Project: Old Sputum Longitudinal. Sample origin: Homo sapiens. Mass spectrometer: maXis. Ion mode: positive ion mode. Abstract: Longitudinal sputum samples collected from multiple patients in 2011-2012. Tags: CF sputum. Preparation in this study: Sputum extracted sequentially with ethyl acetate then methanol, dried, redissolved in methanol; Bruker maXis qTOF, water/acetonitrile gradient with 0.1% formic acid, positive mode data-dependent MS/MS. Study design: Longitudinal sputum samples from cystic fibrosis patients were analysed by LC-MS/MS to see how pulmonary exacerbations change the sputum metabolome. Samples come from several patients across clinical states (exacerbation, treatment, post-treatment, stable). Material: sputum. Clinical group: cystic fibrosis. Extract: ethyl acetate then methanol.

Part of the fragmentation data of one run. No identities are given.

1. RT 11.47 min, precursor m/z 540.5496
> 537.481 <48>
> 523.524 <46>
> 522.518 <62>
> 504.535 <41>
> 324.164 <42>
> 311.296 <47>
> 284.290 <100>
> 282.279 <40>
> 266.290 <55>
> 265.267 <80>
> 264.269 <98>
> 256.255 <61>
> 157.095 <50>
> 149.051 <42>

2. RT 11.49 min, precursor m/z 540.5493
> 522.520 <92>
> 504.516 <48>
> 430.271 <30>
> 311.316 <31>
> 311.281 <33>
> 284.294 <100>
> 283.266 <63>
> 283.196 <28>
> 282.282 <28>
> 281.061 <34>
> 256.259 <49>
> 241.068 <36>
> 209.085 <33>
> 95.081 <38>

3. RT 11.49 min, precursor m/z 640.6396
> 638.540 <58>
> 607.403 <63>
> 477.294 <81>
> 416.338 <64>
> 356.344 <61>
> 314.300 <56>
> 311.291 <100>
> 284.262 <76>
> 283.255 <90>
> 282.955 <76>
> 249.167 <56>
> 232.129 <62>
> 205.102 <59>
> 177.111 <53>

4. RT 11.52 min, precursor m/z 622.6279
> 607.378 <57>
> 381.275 <73>
> 353.152 <60>
> 338.339 <72>
> 328.961 <68>
> 311.291 <100>
> 269.240 <61>
> 266.245 <62>
> 265.962 <57>
> 252.150 <67>
> 245.222 <68>
> 232.157 <56>
> 226.951 <59>
> 175.141 <65>

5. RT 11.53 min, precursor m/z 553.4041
> 551.633 <58>
> 551.307 <12>
> 550.627 <67>
> 501.768 <8>
> 422.994 <9>
> 405.365 <8>
> 315.174 <14>
> 314.181 <17>
> 313.177 <100>
> 312.157 <19>
> 284.155 <10>
> 279.280 <8>
> 252.257 <8>
> 225.037 <9>

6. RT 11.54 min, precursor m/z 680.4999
> 664.455 <19>
> 663.452 <33>
> 609.394 <21>
> 608.396 <23>
> 607.391 <100>
> 552.334 <25>
> 551.330 <44>
> 495.268 <18>
> 379.246 <17>
> 309.128 <16>
> 271.321 <15>
> 253.068 <25>
> 200.132 <18>
> 184.066 <21>

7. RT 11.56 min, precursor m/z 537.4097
> 535.477 <36>
> 522.992 <34>
> 463.415 <37>
> 348.000 <34>
> 284.292 <56>
> 264.267 <100>
> 256.263 <63>
> 252.258 <42>
> 201.107 <38>
> 198.181 <38>
> 163.147 <34>
> 158.956 <34>
> 117.012 <36>
> 100.852 <34>

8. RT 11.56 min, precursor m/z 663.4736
> 649.442 <29>
> 609.391 <24>
> 608.393 <50>
> 607.392 <35>
> 553.330 <26>
> 552.335 <32>
> 551.328 <100>
> 529.358 <26>
> 496.271 <41>
> 495.261 <51>
> 463.153 <25>
> 334.323 <26>
> 222.110 <26>
> 177.106 <26>

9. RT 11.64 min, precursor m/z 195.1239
> 193.066 <43>
> 182.078 <51>
> 181.082 <44>
> 180.069 <56>
> 179.054 <39>
> 169.068 <41>
> 150.122 <100>
> 135.094 <40>
> 125.104 <50>
> 123.082 <50>
> 121.021 <33>
> 118.045 <44>
> 96.040 <54>
> 86.061 <48>

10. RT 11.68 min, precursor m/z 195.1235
> 183.088 <100>
> 182.091 <58>
> 168.073 <62>
> 166.154 <88>
> 166.059 <55>
> 151.123 <54>
> 151.059 <86>
> 150.121 <65>
> 138.124 <59>
> 137.097 <61>
> 134.097 <65>
> 122.090 <66>
> 115.044 <68>
> 95.046 <65>

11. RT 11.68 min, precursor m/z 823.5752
> 823.568 <10>
> 821.520 <7>
> 820.660 <10>
> 761.540 <7>
> 685.434 <8>
> 324.219 <7>
> 307.080 <10>
> 185.077 <7>
> 184.069 <66>
> 163.121 <11>
> 162.119 <11>
> 161.101 <100>
> 157.082 <7>
> 145.065 <11>

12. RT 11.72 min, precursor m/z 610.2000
> 420.977 <17>
> 419.992 <16>
> 418.988 <34>
> 415.033 <24>
> 400.980 <18>
> 357.061 <25>
> 356.065 <98>
> 355.066 <100>
> 299.059 <15>
> 285.006 <26>
> 282.047 <19>
> 281.046 <47>
> 239.091 <33>
> 221.080 <20>

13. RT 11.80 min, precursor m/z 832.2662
> 685.427 <9>
> 577.125 <8>
> 504.109 <8>
> 429.090 <8>
> 357.063 <10>
> 356.067 <12>
> 355.065 <50>
> 299.060 <11>
> 281.048 <8>
> 221.079 <10>
> 184.067 <9>
> 175.118 <22>
> 173.074 <100>
> 172.104 <14>

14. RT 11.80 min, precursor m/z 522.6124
> 520.437 <56>
> 502.476 <51>
> 481.324 <74>
> 377.257 <95>
> 364.191 <67>
> 352.184 <100>
> 347.276 <65>
> 318.942 <71>
> 311.292 <62>
> 311.264 <70>
> 298.367 <58>
> 137.058 <68>
> 129.980 <80>
> 117.954 <50>

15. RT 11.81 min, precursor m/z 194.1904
> 179.069 <64>
> 171.039 <97>
> 169.067 <63>
> 167.161 <74>
> 165.145 <72>
> 150.121 <100>
> 122.095 <91>
> 121.073 <63>
> 110.086 <62>
> 109.072 <62>
> 108.073 <74>
> 91.046 <74>
> 84.097 <76>
> 59.896 <71>

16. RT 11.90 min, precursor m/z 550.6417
> 381.201 <13>
> 369.422 <12>
> 313.179 <100>
> 307.686 <13>
> 265.265 <14>
> 264.261 <48>
> 263.194 <18>
> 261.867 <12>
> 251.250 <12>
> 250.247 <18>
> 166.087 <11>
> 147.094 <19>
> 129.984 <13>
> 109.092 <15>

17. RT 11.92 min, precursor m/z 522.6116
> 508.469 <78>
> 423.926 <76>
> 388.723 <100>
> 375.266 <87>
> 358.183 <69>
> 320.859 <70>
> 319.119 <74>
> 310.299 <78>
> 228.148 <80>
> 205.110 <100>
> 179.099 <76>
> 169.189 <74>
> 153.127 <69>
> 145.994 <78>

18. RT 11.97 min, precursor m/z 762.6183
> 758.513 <13>
> 721.491 <14>
> 664.463 <14>
> 625.510 <19>
> 395.262 <14>
> 379.750 <16>
> 341.178 <21>
> 215.140 <14>
> 185.081 <14>
> 184.068 <100>
> 133.078 <24>
> 128.963 <13>
> 101.102 <15>
> 58.940 <13>

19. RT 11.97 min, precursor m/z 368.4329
> 366.362 <69>
> 366.198 <69>
> 363.185 <81>
> 350.256 <67>
> 338.175 <64>
> 325.078 <63>
> 242.191 <68>
> 195.109 <81>
> 188.985 <90>
> 181.091 <93>
> 168.977 <100>
> 165.107 <75>
> 102.069 <67>
> 87.898 <79>

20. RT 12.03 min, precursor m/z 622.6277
> 620.584 <49>
> 602.626 <55>
> 602.499 <47>
> 553.367 <47>
> 358.213 <53>
> 353.929 <58>
> 338.339 <100>
> 312.298 <46>
> 311.285 <82>
> 288.186 <52>
> 161.082 <49>
> 157.094 <56>
> 145.118 <47>
> 114.033 <48>

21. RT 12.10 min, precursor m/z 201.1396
> 199.121 <49>
> 196.108 <47>
> 188.124 <69>
> 186.118 <100>
> 185.108 <74>
> 184.095 <41>
> 173.101 <66>
> 170.092 <44>
> 169.067 <42>
> 158.080 <46>
> 156.086 <42>
> 145.080 <41>
> 131.077 <45>
> 128.058 <47>

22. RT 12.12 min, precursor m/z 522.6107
> 520.454 <62>
> 520.271 <100>
> 426.325 <47>
> 409.299 <62>
> 358.035 <61>
> 320.852 <66>
> 249.248 <66>
> 241.924 <72>
> 241.105 <75>
> 177.105 <77>
> 146.966 <62>
> 145.955 <77>
> 133.080 <100>
> 114.056 <66>

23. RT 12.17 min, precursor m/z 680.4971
> 608.389 <55>
> 607.383 <100>
> 585.392 <48>
> 447.116 <44>
> 326.158 <42>
> 302.203 <50>
> 297.195 <39>
> 259.144 <50>
> 251.164 <45>
> 241.105 <39>
> 222.156 <42>
> 214.953 <47>
> 213.102 <46>
> 150.121 <47>

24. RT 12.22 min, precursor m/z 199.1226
> 197.105 <40>
> 196.106 <25>
> 185.099 <43>
> 184.099 <46>
> 183.086 <23>
> 172.099 <22>
> 171.090 <25>
> 170.091 <23>
> 169.068 <100>
> 167.064 <23>
> 143.078 <45>
> 133.880 <22>
> 102.038 <28>
> 71.970 <21>

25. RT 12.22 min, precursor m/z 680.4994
> 678.328 <33>
> 665.464 <33>
> 663.448 <32>
> 608.387 <85>
> 607.389 <100>
> 551.327 <69>
> 429.084 <87>
> 360.031 <42>
> 359.023 <45>
> 355.069 <47>
> 299.060 <32>
> 239.088 <33>
> 221.077 <37>
> 149.042 <50>

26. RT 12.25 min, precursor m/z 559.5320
> 558.027 <90>
> 557.445 <100>
> 539.715 <70>
> 524.223 <70>
> 377.287 <79>
> 319.332 <85>
> 301.050 <72>
> 269.246 <76>
> 256.254 <73>
> 243.101 <79>
> 225.054 <78>
> 179.088 <82>
> 156.064 <72>
> 144.067 <94>

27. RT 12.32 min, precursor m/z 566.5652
> 532.180 <18>
> 437.153 <14>
> 349.196 <14>
> 335.254 <13>
> 311.292 <13>
> 284.274 <13>
> 282.274 <35>
> 265.268 <20>
> 264.263 <100>
> 252.259 <33>
> 224.233 <17>
> 175.143 <15>
> 144.065 <16>
> 133.076 <14>

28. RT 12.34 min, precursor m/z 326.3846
> 324.239 <100>
> 317.908 <79>
> 307.166 <76>
> 301.150 <77>
> 291.244 <79>
> 267.278 <100>
> 244.061 <81>
> 236.193 <94>
> 226.950 <76>
> 146.174 <77>
> 123.076 <95>
> 121.090 <73>
> 106.942 <73>
> 103.112 <79>

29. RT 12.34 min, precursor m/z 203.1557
> 201.125 <58>
> 189.127 <41>
> 187.115 <37>
> 186.107 <94>
> 185.103 <54>
> 173.101 <49>
> 172.106 <100>
> 161.112 <40>
> 160.110 <58>
> 145.067 <34>
> 135.128 <32>
> 133.066 <36>
> 85.052 <44>
> 47.057 <31>

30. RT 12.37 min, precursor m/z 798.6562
> 796.606 <16>
> 795.509 <28>
> 794.510 <13>
> 736.972 <14>
> 659.606 <15>
> 387.280 <13>
> 297.175 <14>
> 248.817 <15>
> 230.147 <13>
> 200.114 <14>
> 185.072 <13>
> 184.067 <100>
> 176.147 <14>
> 59.952 <14>
